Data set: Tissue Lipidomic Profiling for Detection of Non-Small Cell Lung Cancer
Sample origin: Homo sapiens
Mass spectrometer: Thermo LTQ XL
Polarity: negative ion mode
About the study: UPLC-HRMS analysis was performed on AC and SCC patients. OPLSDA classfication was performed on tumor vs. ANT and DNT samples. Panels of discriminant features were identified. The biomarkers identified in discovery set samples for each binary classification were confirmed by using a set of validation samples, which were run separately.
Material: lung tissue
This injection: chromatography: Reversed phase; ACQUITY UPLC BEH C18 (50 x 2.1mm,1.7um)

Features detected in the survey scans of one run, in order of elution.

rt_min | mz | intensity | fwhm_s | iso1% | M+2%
15.45 | 313.0789 | 4.7e5 | 6 | - | -
15.45 | 139.0059 | 3.4e5 | 8 | - | -
15.45 | 149.0086 | 2.7e5 | 6 | - | -
15.45 | 177.8593 | 1.8e5 | 7 | - | -
15.45 | 1117.8669 | 1.7e5 | 6 | 82 | -
15.45 | 225.0249 | 1.2e5 | 5 | - | -
15.45 | 206.8503 | 8.9e4 | 6 | - | -
15.47 | 171.8334 | 8.3e4 | 28 | - | -
15.48 | 202.9393 | 1.5e5 | 9 | - | -
15.48 | 1091.8497 | 1.2e5 | 6 | 68 | -
15.48 | 200.9395 | 1.1e5 | 12 | - | -
15.50 | 308.9845 | 1.9e5 | 10 | - | -
15.50 | 206.9420 | 1.1e5 | 9 | - | -
15.50 | 1092.9033 | 8.3e4 | 8 | - | -
15.52 | 146.0237 | 7.0e5 | 10 | - | -
15.52 | 204.9399 | 3.0e5 | 8 | - | -
15.52 | 198.9412 | 1.9e5 | 8 | - | -
15.52 | 201.9403 | 1.8e5 | 8 | - | -
15.52 | 203.9405 | 1.1e5 | 13 | - | -
15.52 | 1066.8887 | 1.1e5 | 7 | - | -
15.54 | 160.8918 | 2.1e5 | 19 | - | -
15.56 | 780.7454 | 8.3e4 | 8 | - | -
15.58 | 181.0627 | 2.6e5 | 72 | - | -
15.58 | 102.9554 | 1.5e5 | 15 | - | -
15.58 | 144.0268 | 1.4e5 | 12 | - | -
15.58 | 212.9874 | 1.3e5 | 21 | - | -
15.58 | 112.9802 | 9.1e4 | 10 | - | -
15.58 | 279.0099 | 9.0e4 | 13 | - | -
15.58 | 248.8495 | 8.3e4 | 16 | - | -
15.58 | 221.1544 | 8.0e4 | 22 | - | -
15.60 | 341.1264 | 3.6e5 | 22 | - | -
15.60 | 475.2554 | 2.6e5 | 8 | 25 | -
15.60 | 146.9650 | 2.5e5 | 10 | - | -
15.60 | 310.1319 | 1.9e5 | 6 | - | -
15.60 | 461.0479 | 1.6e5 | 10 | - | -
15.60 | 266.0883 | 1.6e5 | 53 | - | -
15.60 | 242.9435 | 1.3e5 | 86 | - | -
15.60 | 281.1051 | 1.0e5 | 5 | - | -
15.60 | 369.1213 | 1.0e5 | 16 | - | -
15.60 | 340.1301 | 9.5e4 | 7 | - | -
